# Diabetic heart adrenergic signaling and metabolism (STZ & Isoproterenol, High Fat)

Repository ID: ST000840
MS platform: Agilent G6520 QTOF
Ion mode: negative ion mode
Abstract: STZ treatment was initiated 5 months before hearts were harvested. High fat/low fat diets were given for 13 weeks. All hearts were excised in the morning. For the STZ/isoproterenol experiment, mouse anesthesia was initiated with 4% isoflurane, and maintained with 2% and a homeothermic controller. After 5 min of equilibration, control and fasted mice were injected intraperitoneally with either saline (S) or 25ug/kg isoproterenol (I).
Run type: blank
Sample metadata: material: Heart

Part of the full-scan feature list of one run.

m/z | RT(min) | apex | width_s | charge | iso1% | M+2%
211.079 | 0.88 | 1.6e3 | 59 | - | - | -
211.080 | 1.50 | 1.7e3 | 24 | - | - | -
585.340 | 1.53 | 1.4e3 | 7 | - | - | -
122.968 | 1.63 | 5.0e3 | 16 | - | - | -
345.092 | 1.63 | 4.1e3 | 10 | - | - | -
388.135 | 1.63 | 1.6e3 | 9 | - | - | -
347.092 | 1.65 | 2.1e3 | 9 | - | - | -
233.002 | 1.65 | 1.5e3 | 58 | - | - | -
247.044 | 1.66 | 4.2e3 | 10 | 1 | 13 | -
188.940 | 1.66 | 2.9e3 | 15 | - | - | -
233.045 | 1.66 | 1.6e3 | 17 | - | - | -
325.025 | 1.68 | 3.0e3 | 10 | - | - | -
274.053 | 1.68 | 3.0e3 | 9 | - | - | -
433.293 | 1.68 | 1.6e3 | 10 | - | - | -
327.021 | 1.68 | 1.3e3 | 7 | - | - | -
487.270 | 1.70 | 1.8e3 | 6 | - | - | -
489.271 | 1.70 | 1.4e3 | 11 | - | - | -
232.925 | 1.75 | 4.9e3 | 16 | 1 | 15 | 13
141.018 | 1.75 | 3.2e3 | 12 | - | - | -
286.910 | 1.75 | 1.6e3 | 21 | - | - | -
116.966 | 1.76 | 1.8e3 | 25 | - | - | -
966.000 | 1.78 | 1.9e3 | 12 | 1 | 27 | -
208.935 | 1.80 | 1.4e3 | 22 | - | - | -
195.812 | 1.83 | 1.5e3 | 13 | - | - | -
583.285 | 1.83 | 1.5e3 | 7 | - | - | -
545.256 | 1.85 | 2.2e3 | 22 | 1 | 30 | 58
577.263 | 1.85 | 1.4e3 | 8 | - | - | -
471.219 | 1.86 | 1.7e3 | 7 | - | - | -
429.186 | 1.86 | 1.7e3 | 10 | - | - | -
489.245 | 1.86 | 1.5e3 | 5 | - | - | -
621.320 | 1.88 | 5.0e3 | 21 | 1 | 43 | 60
433.283 | 1.88 | 2.5e3 | 7 | - | - | -
485.219 | 1.88 | 2.4e3 | 13 | - | - | -
527.261 | 1.88 | 2.4e3 | 6 | - | - | -
723.347 | 1.88 | 2.2e3 | 15 | - | - | -
519.243 | 1.88 | 1.9e3 | 16 | - | - | -
557.261 | 1.88 | 1.9e3 | 17 | - | - | -
197.809 | 1.88 | 1.7e3 | 23 | - | - | -
575.268 | 1.88 | 1.7e3 | 9 | - | - | -
615.304 | 1.88 | 1.4e3 | 19 | - | - | -
487.239 | 1.90 | 2.3e3 | 14 | - | - | -
503.240 | 1.90 | 2.2e3 | 22 | - | - | -
443.181 | 1.90 | 2.2e3 | 20 | - | - | -
539.259 | 1.90 | 2.0e3 | 14 | - | - | -
497.236 | 1.90 | 2.0e3 | 9 | 1 | 30 | -
511.246 | 1.90 | 2.0e3 | 12 | - | - | -
519.231 | 1.90 | 1.8e3 | 10 | - | - | -
553.268 | 1.90 | 1.8e3 | 7 | - | - | -
513.244 | 1.90 | 1.6e3 | 13 | - | - | -
567.277 | 1.90 | 1.5e3 | 8 | - | - | -
375.199 | 1.91 | 2.0e3 | 20 | - | - | -
495.243 | 1.91 | 1.9e3 | 20 | - | - | -
561.262 | 1.91 | 1.9e3 | 7 | - | - | -
571.274 | 1.91 | 1.6e3 | 28 | - | - | -
615.294 | 1.91 | 1.5e3 | 9 | - | - | -
425.182 | 1.91 | 1.5e3 | 8 | - | - | -
671.328 | 1.91 | 1.5e3 | 10 | - | - | -
597.291 | 1.91 | 1.4e3 | 6 | - | - | -
579.283 | 1.91 | 1.4e3 | 14 | - | - | -
549.276 | 1.91 | 1.3e3 | 7 | - | - | -
242.176 | 1.93 | 3.3e4 | 13 | 1 | 16 | -
157.124 | 1.93 | 2.6e4 | 13 | 1 | 11 | -
389.291 | 1.93 | 1.6e4 | 14 | 1 | 31 | -
351.312 | 1.93 | 2.4e3 | 8 | - | - | -
559.258 | 1.93 | 2.3e3 | 18 | - | - | -
331.269 | 1.93 | 2.3e3 | 18 | - | - | -
525.261 | 1.93 | 2.0e3 | 25 | - | - | -
523.263 | 1.93 | 2.0e3 | 11 | - | - | -
505.246 | 1.93 | 1.8e3 | 23 | - | - | -
461.344 | 1.93 | 1.7e3 | 13 | - | - | -
613.295 | 1.93 | 1.5e3 | 16 | - | - | -
398.327 | 1.93 | 1.5e3 | 18 | - | - | -
270.210 | 1.93 | 1.5e3 | 16 | - | - | -
577.271 | 1.93 | 1.5e3 | 6 | - | - | -
641.321 | 1.93 | 1.4e3 | 29 | - | - | -
595.287 | 1.93 | 1.4e3 | 16 | - | - | -
255.233 | 1.95 | 6.2e4 | 14 | 1 | 19 | -
417.323 | 1.95 | 6.0e4 | 17 | 1 | 25 | 5
59.015 | 1.95 | 2.5e4 | 17 | 1 | 3 | -
489.255 | 1.95 | 1.8e3 | 8 | - | - | -
453.220 | 1.95 | 1.7e3 | 22 | - | - | -
461.243 | 1.95 | 1.5e3 | 10 | - | - | -
331.169 | 1.95 | 1.5e3 | 11 | - | - | -
463.243 | 1.95 | 1.5e3 | 6 | - | - | -
633.300 | 1.95 | 1.4e3 | 15 | - | - | -
346.276 | 1.95 | 1.4e3 | 11 | - | - | -
428.343 | 1.96 | 3.9e3 | 13 | 1 | 32 | -
441.160 | 1.96 | 2.5e3 | 7 | - | - | -
599.270 | 1.96 | 2.3e3 | 7 | - | - | -
427.185 | 1.96 | 2.0e3 | 22 | - | - | -
515.252 | 1.96 | 1.6e3 | 8 | - | - | -
398.322 | 1.96 | 1.5e3 | 7 | - | - | -
283.265 | 1.98 | 2.0e5 | 16 | 1 | 19 | 3
308.296 | 1.98 | 3.0e4 | 13 | 1 | 22 | -
996.011 | 1.98 | 2.7e4 | 15 | 1 | 23 | -
585.342 | 1.98 | 1.2e4 | 16 | 1 | 39 | -
334.312 | 1.98 | 9.1e3 | 14 | 1 | 28 | -
352.322 | 1.98 | 5.3e3 | 15 | 1 | 33 | -
581.959 | 1.98 | 2.8e3 | 16 | - | - | -
391.291 | 1.98 | 2.0e3 | 14 | - | - | -
413.189 | 1.98 | 1.7e3 | 11 | - | - | -
583.294 | 1.98 | 1.6e3 | 21 | - | - | -
95.051 | 1.98 | 1.4e3 | 16 | - | - | -
619.303 | 1.98 | 1.4e3 | 17 | - | - | -
727.994 | 2.00 | 4.9e3 | 17 | 1 | 16 | -
483.226 | 2.00 | 2.0e3 | 14 | - | - | -
367.228 | 2.00 | 1.8e3 | 6 | - | - | -
111.046 | 2.00 | 1.8e3 | 11 | - | - | -
137.060 | 2.00 | 1.5e3 | 16 | - | - | -
581.300 | 2.00 | 1.5e3 | 23 | - | - | -
437.296 | 2.00 | 1.4e3 | 15 | - | - | -
350.307 | 2.01 | 8.8e3 | 16 | 1 | 30 | -
226.181 | 2.01 | 2.0e3 | 15 | - | - | -
345.284 | 2.01 | 1.7e3 | 12 | - | - | -
369.171 | 2.01 | 1.7e3 | 5 | - | - | -
364.286 | 2.01 | 1.6e3 | 13 | - | - | -
387.188 | 2.01 | 1.5e3 | 8 | - | - | -
87.010 | 2.01 | 1.5e3 | 16 | - | - | -
597.301 | 2.01 | 1.4e3 | 14 | - | - | -
373.185 | 2.03 | 2.8e3 | 17 | - | - | -
333.161 | 2.03 | 2.3e3 | 19 | - | - | -
421.217 | 2.03 | 2.2e3 | 10 | - | - | -
449.242 | 2.03 | 2.2e3 | 11 | - | - | -
447.226 | 2.03 | 2.1e3 | 10 | - | - | -
391.201 | 2.03 | 2.1e3 | 19 | - | - | -
269.137 | 2.03 | 2.1e3 | 12 | - | - | -
511.255 | 2.03 | 1.9e3 | 6 | - | - | -
399.196 | 2.03 | 1.8e3 | 10 | - | - | -
243.123 | 2.03 | 1.5e3 | 11 | - | - | -
373.054 | 2.05 | 1.3e4 | 10 | - | - | -
645.131 | 2.05 | 5.5e3 | 22 | 1 | 58 | 84
113.061 | 2.05 | 5.4e3 | 17 | - | - | -
348.324 | 2.05 | 4.4e3 | 9 | 1 | 25 | -
317.162 | 2.05 | 2.9e3 | 16 | - | - | -
347.173 | 2.05 | 2.8e3 | 15 | - | - | -
211.088 | 2.05 | 2.8e3 | 8 | - | - | -
599.253 | 2.05 | 2.8e3 | 5 | - | - | -
497.087 | 2.05 | 2.7e3 | 10 | 1 | 51 | 54
407.196 | 2.05 | 2.6e3 | 17 | - | - | -
357.183 | 2.05 | 2.4e3 | 17 | - | - | -
435.201 | 2.05 | 2.2e3 | 8 | - | - | -
409.203 | 2.05 | 2.1e3 | 12 | - | - | -
267.055 | 2.05 | 2.0e3 | 10 | - | - | -
329.288 | 2.05 | 2.0e3 | 11 | - | - | -
435.067 | 2.05 | 1.9e3 | 11 | - | - | -
415.208 | 2.05 | 1.6e3 | 14 | - | - | -
557.269 | 2.05 | 1.6e3 | 5 | - | - | -
481.240 | 2.05 | 1.6e3 | 14 | - | - | -
281.015 | 2.05 | 1.6e3 | 9 | - | - | -
451.243 | 2.05 | 1.6e3 | 10 | - | - | -
406.297 | 2.05 | 1.6e3 | 16 | - | - | -
269.141 | 2.05 | 1.5e3 | 12 | - | - | -
153.091 | 2.05 | 1.4e3 | 13 | - | - | -
477.264 | 2.05 | 1.4e3 | 9 | - | - | -
366.338 | 2.06 | 5.9e4 | 12 | 1 | 26 | -
91.023 | 2.06 | 1.5e4 | 9 | 1 | 7 | -
405.161 | 2.06 | 8.3e3 | 12 | 1 | 33 | -
447.066 | 2.06 | 7.1e3 | 10 | 1 | 40 | 39
359.062 | 2.06 | 6.9e3 | 13 | 1 | 32 | 32
285.044 | 2.06 | 5.5e3 | 13 | 1 | 27 | -
300.039 | 2.06 | 5.0e3 | 10 | - | - | -
282.997 | 2.06 | 4.0e3 | 11 | - | - | -
571.112 | 2.06 | 3.8e3 | 13 | 1 | 49 | 75
123.012 | 2.06 | 3.4e3 | 18 | - | - | -
505.052 | 2.06 | 3.3e3 | 12 | 1 | 48 | 63
155.072 | 2.06 | 3.3e3 | 17 | - | - | -
301.032 | 2.06 | 2.5e3 | 4 | - | - | -
445.200 | 2.06 | 2.3e3 | 20 | - | - | -
497.092 | 2.06 | 2.3e3 | 14 | - | - | -
459.221 | 2.06 | 1.9e3 | 13 | - | - | -
345.156 | 2.06 | 1.8e3 | 6 | - | - | -
271.121 | 2.06 | 1.8e3 | 10 | - | - | -
649.122 | 2.06 | 1.8e3 | 15 | - | - | -
423.067 | 2.06 | 1.7e3 | 8 | - | - | -
221.049 | 2.06 | 1.4e3 | 9 | - | - | -
297.048 | 2.08 | 8.5e4 | 10 | 1 | 27 | -
313.079 | 2.08 | 5.6e4 | 9 | 1 | 30 | 20
299.041 | 2.08 | 2.1e4 | 10 | - | - | -
357.015 | 2.08 | 8.1e3 | 11 | 1 | 37 | -
431.034 | 2.08 | 7.7e3 | 10 | 1 | 39 | -
374.052 | 2.08 | 4.1e3 | 10 | - | - | -
375.043 | 2.08 | 3.7e3 | 10 | 1 | 26 | -
433.060 | 2.08 | 3.4e3 | 4 | - | - | -
316.076 | 2.08 | 2.9e3 | 7 | - | - | -
341.079 | 2.08 | 2.3e3 | 9 | - | - | -
485.225 | 2.08 | 2.2e3 | 7 | - | - | -
453.214 | 2.08 | 1.7e3 | 10 | - | - | -
465.212 | 2.08 | 1.7e3 | 11 | - | - | -
336.328 | 2.09 | 8.1e5 | 10 | 1 | 26 | 3
223.029 | 2.09 | 1.3e5 | 9 | 1 | 19 | 15
165.041 | 2.09 | 1.1e5 | 8 | 1 | 13 | 8
239.060 | 2.09 | 9.3e4 | 8 | 1 | 23 | 14
426.359 | 2.09 | 6.9e4 | 7 | 1 | 26 | -
149.010 | 2.09 | 3.0e4 | 8 | 1 | 14 | 10
371.067 | 2.09 | 2.2e4 | 10 | 1 | 36 | -
401.327 | 2.09 | 6.1e3 | 11 | - | - | -
641.572 | 2.09 | 4.8e3 | 14 | 1 | 52 | 26
226.023 | 2.09 | 3.2e3 | 9 | - | - | -
163.063 | 2.09 | 3.2e3 | 16 | - | - | -
237.081 | 2.09 | 2.3e3 | 11 | - | - | -
93.034 | 2.09 | 2.3e3 | 13 | - | - | -
242.058 | 2.09 | 2.0e3 | 6 | - | - | -
552.343 | 2.09 | 1.7e3 | 11 | - | - | -
412.343 | 2.09 | 1.6e3 | 17 | - | - | -
473.383 | 2.09 | 1.6e3 | 8 | - | - | -
491.002 | 2.09 | 1.5e3 | 8 | - | - | -
421.077 | 2.09 | 1.3e3 | 13 | - | - | -
310.311 | 2.11 | 3.8e3 | 9 | - | - | -
258.921 | 2.11 | 3.6e3 | 6 | - | - | -
701.592 | 2.11 | 2.6e3 | 5 | 1 | 59 | -
600.246 | 2.11 | 1.5e3 | 13 | - | - | -
497.243 | 2.13 | 4.4e3 | 19 | 1 | 40 | -
420.288 | 2.13 | 3.7e3 | 16 | - | - | -
108.997 | 2.13 | 3.2e3 | 24 | - | - | -
268.801 | 2.13 | 3.1e3 | 6 | - | - | -
543.256 | 2.13 | 2.8e3 | 36 | - | - | -
541.256 | 2.13 | 2.7e3 | 32 | - | - | -
527.252 | 2.13 | 2.5e3 | 31 | - | - | -
601.284 | 2.13 | 2.1e3 | 35 | 1 | 62 | 88
270.798 | 2.13 | 2.0e3 | 6 | - | - | -
92.929 | 2.13 | 2.0e3 | 10 | - | - | -
266.803 | 2.13 | 1.7e3 | 8 | - | - | -
94.925 | 2.13 | 1.4e3 | 6 | - | - | -
365.247 | 2.14 | 1.1e4 | 8 | 1 | 22 | -
406.306 | 2.14 | 6.2e3 | 7 | - | - | -
445.184 | 2.14 | 4.7e3 | 17 | - | - | -
485.215 | 2.14 | 4.0e3 | 17 | - | - | -
503.226 | 2.14 | 3.5e3 | 17 | - | - | -
436.283 | 2.14 | 3.4e3 | 18 | - | - | -
469.220 | 2.14 | 3.2e3 | 34 | - | - | -
487.222 | 2.14 | 3.0e3 | 17 | - | - | -
509.360 | 2.14 | 2.8e3 | 6 | 1 | 36 | 52
648.127 | 2.14 | 2.5e3 | 20 | - | - | -
529.252 | 2.14 | 2.4e3 | 26 | - | - | -
376.290 | 2.14 | 2.4e3 | 5 | - | - | -
247.042 | 2.14 | 2.3e3 | 5 | - | - | -
437.176 | 2.14 | 2.1e3 | 7 | - | - | -
455.205 | 2.14 | 2.0e3 | 7 | - | - | -
388.297 | 2.14 | 1.9e3 | 8 | - | - | -
381.140 | 2.14 | 1.7e3 | 4 | - | - | -
779.118 | 2.14 | 1.6e3 | 8 | - | - | -
615.292 | 2.14 | 1.6e3 | 14 | - | - | -
495.235 | 2.14 | 1.5e3 | 8 | - | - | -
402.315 | 2.16 | 3.0e5 | 8 | 1 | 24 | 37
393.278 | 2.16 | 1.7e5 | 8 | 1 | 23 | 34
719.149 | 2.16 | 2.1e4 | 13 | 1 | 68 | 91
587.316 | 2.16 | 5.5e3 | 13 | 1 | 49 | 66
409.271 | 2.16 | 4.9e3 | 12 | - | - | -
429.187 | 2.16 | 4.1e3 | 16 | 1 | 27 | -
311.297 | 2.16 | 3.2e3 | 8 | - | - | -
415.177 | 2.16 | 2.5e3 | 15 | - | - | -
561.264 | 2.16 | 2.3e3 | 11 | - | - | -
1017.222 | 2.16 | 2.2e3 | 12 | 1 | 67 | 56
411.183 | 2.16 | 2.2e3 | 32 | - | - | -
853.136 | 2.16 | 2.0e3 | 9 | - | - | -
385.151 | 2.16 | 1.9e3 | 14 | - | - | -
411.264 | 2.16 | 1.9e3 | 5 | - | - | -
781.116 | 2.16 | 1.7e3 | 7 | 1 | 56 | -
439.181 | 2.16 | 1.7e3 | 12 | - | - | -
359.126 | 2.16 | 1.6e3 | 15 | - | - | -
780.117 | 2.16 | 1.5e3 | 7 | - | - | -
871.161 | 2.16 | 1.4e3 | 12 | 1 | 70 | -
128.036 | 2.16 | 1.4e3 | 20 | - | - | -
793.168 | 2.18 | 7.3e4 | 8 | 1 | 71 | 98
421.308 | 2.18 | 9.2e3 | 9 | - | - | -
439.301 | 2.18 | 6.9e3 | 14 | - | - | -
372.304 | 2.18 | 6.7e3 | 13 | 1 | 29 | 75
371.145 | 2.18 | 3.2e3 | 13 | - | - | -
501.220 | 2.18 | 3.1e3 | 12 | 1 | 28 | -
855.135 | 2.18 | 1.9e3 | 7 | 1 | 60 | 56
357.138 | 2.18 | 1.9e3 | 12 | - | - | -
854.134 | 2.18 | 1.8e3 | 7 | - | - | -
424.303 | 2.18 | 1.5e3 | 9 | - | - | -
627.559 | 2.19 | 7.5e3 | 14 | - | - | -
438.305 | 2.19 | 5.5e3 | 14 | - | - | -
423.306 | 2.19 | 3.8e3 | 10 | - | - | -
545.252 | 2.19 | 2.0e3 | 9 | 1 | 43 | -
1015.224 | 2.19 | 1.8e3 | 13 | 1 | 87 | -
401.162 | 2.19 | 1.5e3 | 13 | - | - | -
827.573 | 2.19 | 1.4e3 | 14 | 1 | 71 | -
681.533 | 2.21 | 5.8e3 | 16 | 1 | 47 | -
698.622 | 2.21 | 3.6e3 | 16 | 1 | 57 | 58
505.228 | 2.21 | 2.0e3 | 6 | 1 | 32 | -
425.173 | 2.21 | 1.8e3 | 8 | - | - | -
367.147 | 2.21 | 1.6e3 | 6 | - | - | -
599.524 | 2.21 | 1.5e3 | 6 | - | - | -
410.275 | 2.21 | 1.4e3 | 10 | - | - | -
941.207 | 2.21 | 1.4e3 | 7 | 1 | 72 | 108
751.572 | 2.23 | 3.8e3 | 15 | 1 | 56 | -
629.558 | 2.23 | 3.5e3 | 14 | 1 | 40 | -
653.459 | 2.23 | 2.1e3 | 13 | 1 | 56 | 69
440.305 | 2.23 | 1.9e3 | 9 | - | - | -
1091.240 | 2.23 | 1.9e3 | 13 | 1 | 78 | -
603.282 | 2.23 | 1.7e3 | 8 | 1 | 43 | 58
387.157 | 2.23 | 1.6e3 | 10 | - | - | -
467.220 | 2.23 | 1.6e3 | 9 | - | - | -
1089.243 | 2.23 | 1.5e3 | 12 | 1 | 91 | -
437.304 | 2.24 | 1.8e4 | 16 | - | - | -
628.562 | 2.24 | 3.5e3 | 14 | - | - | -
753.558 | 2.24 | 3.3e3 | 16 | 1 | 67 | 59
683.512 | 2.24 | 1.8e3 | 13 | - | - | -
686.618 | 2.24 | 1.7e3 | 15 | - | - | -
931.713 | 2.24 | 1.4e3 | 13 | 1 | 56 | -
677.549 | 2.26 | 4.3e4 | 15 | 1 | 51 | 56
1165.260 | 2.26 | 4.2e4 | 14 | 1 | 78 | 59
691.978 | 2.26 | 1.5e3 | 19 | - | - | -
737.551 | 2.26 | 1.4e3 | 14 | 1 | 55 | 73
430.347 | 2.28 | 3.0e3 | 8 | - | - | -
637.219 | 2.28 | 2.5e3 | 8 | - | - | -
1112.986 | 2.28 | 2.4e3 | 20 | 1 | 31 | -
889.963 | 2.28 | 1.3e3 | 17 | - | - | -
1163.261 | 2.29 | 2.8e4 | 14 | 1 | 115 | -
119.036 | 2.29 | 1.7e4 | 30 | 1 | 8 | -
1122.020 | 2.29 | 1.8e3 | 19 | - | - | -
364.359 | 2.29 | 1.7e3 | 7 | - | - | -
1010.004 | 2.29 | 1.4e3 | 18 | - | - | -
432.342 | 2.29 | 1.4e3 | 7 | - | - | -
955.974 | 2.31 | 5.3e5 | 16 | 1 | 20 | 33
134.895 | 2.31 | 1.3e4 | 19 | - | - | -
1169.256 | 2.31 | 7.4e3 | 14 | 1 | 51 | 20
991.952 | 2.31 | 2.8e3 | 16 | - | - | -
711.942 | 2.31 | 2.4e3 | 17 | - | - | -
441.135 | 2.33 | 3.1e4 | 13 | 1 | 34 | -
982.991 | 2.33 | 2.3e4 | 17 | 1 | 22 | -
443.139 | 2.33 | 1.4e4 | 12 | - | - | -
444.136 | 2.33 | 4.6e3 | 6 | - | - | -
321.076 | 2.33 | 2.6e3 | 10 | - | - | -
1159.993 | 2.33 | 2.3e3 | 17 | - | - | -
709.943 | 2.34 | 6.3e3 | 17 | - | - | -
841.967 | 2.34 | 4.4e3 | 18 | - | - | -
489.216 | 2.34 | 3.2e3 | 15 | - | - | -
135.895 | 2.34 | 2.1e3 | 19 | - | - | -
739.337 | 2.34 | 1.7e3 | 10 | - | - | -
291.183 | 2.34 | 1.6e3 | 15 | - | - | -
513.229 | 2.34 | 1.5e3 | 11 | - | - | -
117.929 | 2.34 | 1.4e3 | 15 | - | - | -
461.198 | 2.34 | 1.4e3 | 11 | - | - | -
613.900 | 2.34 | 1.3e3 | 18 | - | - | -
116.929 | 2.36 | 1.3e4 | 13 | - | - | -
517.221 | 2.36 | 3.1e3 | 14 | - | - | -
459.190 | 2.36 | 2.4e3 | 5 | - | - | -
447.199 | 2.36 | 2.3e3 | 15 | - | - | -
619.283 | 2.36 | 2.2e3 | 13 | - | - | -
561.258 | 2.36 | 2.2e3 | 14 | - | - | -
605.271 | 2.36 | 2.2e3 | 7 | - | - | -
633.294 | 2.36 | 2.1e3 | 16 | - | - | -
545.246 | 2.36 | 2.0e3 | 4 | - | - | -
527.268 | 2.36 | 2.0e3 | 8 | - | - | -
465.225 | 2.36 | 1.8e3 | 11 | - | - | -
737.342 | 2.36 | 1.8e3 | 13 | - | - | -
799.378 | 2.36 | 1.8e3 | 6 | - | - | -
573.257 | 2.36 | 1.7e3 | 20 | - | - | -
741.344 | 2.36 | 1.7e3 | 12 | - | - | -
389.163 | 2.36 | 1.7e3 | 14 | - | - | -
491.211 | 2.36 | 1.6e3 | 7 | - | - | -
475.201 | 2.36 | 1.5e3 | 6 | - | - | -
781.374 | 2.36 | 1.5e3 | 5 | - | - | -
661.311 | 2.36 | 1.5e3 | 4 | - | - | -
523.272 | 2.36 | 1.4e3 | 7 | - | - | -
711.330 | 2.36 | 1.4e3 | 6 | - | - | -
629.306 | 2.36 | 1.3e3 | 21 | - | - | -
367.244 | 2.38 | 1.6e4 | 5 | 1 | 26 | 39
519.113 | 2.38 | 6.3e3 | 4 | 1 | 36 | 44
505.214 | 2.38 | 5.1e3 | 5 | 1 | 21 | -
519.223 | 2.38 | 5.0e3 | 17 | 1 | 18 | -
593.261 | 2.38 | 4.7e3 | 5 | 1 | 28 | -
136.892 | 2.38 | 4.7e3 | 21 | - | - | -
579.252 | 2.38 | 3.8e3 | 5 | - | - | -
667.299 | 2.38 | 3.7e3 | 4 | - | - | -
325.033 | 2.38 | 3.6e3 | 3 | - | - | -
591.256 | 2.38 | 3.5e3 | 3 | - | - | -
651.298 | 2.38 | 3.4e3 | 5 | - | - | -
577.263 | 2.38 | 2.9e3 | 18 | - | - | -
649.296 | 2.38 | 2.7e3 | 6 | - | - | -
575.258 | 2.38 | 2.6e3 | 17 | - | - | -
709.328 | 2.38 | 2.6e3 | 5 | - | - | -
521.231 | 2.38 | 2.6e3 | 5 | - | - | -
723.331 | 2.38 | 2.5e3 | 6 | - | - | -
691.332 | 2.38 | 2.4e3 | 6 | - | - | -
533.229 | 2.38 | 2.4e3 | 6 | - | - | -
607.270 | 2.38 | 2.4e3 | 5 | - | - | -
725.331 | 2.38 | 2.3e3 | 3 | - | - | -
727.334 | 2.38 | 2.3e3 | 4 | - | - | -
621.285 | 2.38 | 2.2e3 | 3 | - | - | -
617.296 | 2.38 | 2.1e3 | 25 | - | - | -
549.237 | 2.38 | 2.1e3 | 5 | - | - | -
601.297 | 2.38 | 2.0e3 | 5 | - | - | -
535.234 | 2.38 | 2.0e3 | 7 | - | - | -
687.336 | 2.38 | 2.0e3 | 7 | - | - | -
815.376 | 2.38 | 2.0e3 | 6 | - | - | -
669.309 | 2.38 | 2.0e3 | 4 | - | - | -
693.326 | 2.38 | 1.9e3 | 6 | - | - | -
118.900 | 2.38 | 1.9e3 | 7 | - | - | -
689.340 | 2.38 | 1.9e3 | 16 | - | - | -
679.306 | 2.38 | 1.9e3 | 4 | - | - | -
783.373 | 2.38 | 1.8e3 | 3 | - | - | -
539.267 | 2.38 | 1.8e3 | 5 | - | - | -
677.320 | 2.38 | 1.8e3 | 9 | - | - | -
801.373 | 2.38 | 1.8e3 | 3 | - | - | -
683.322 | 2.38 | 1.8e3 | 8 | - | - | -
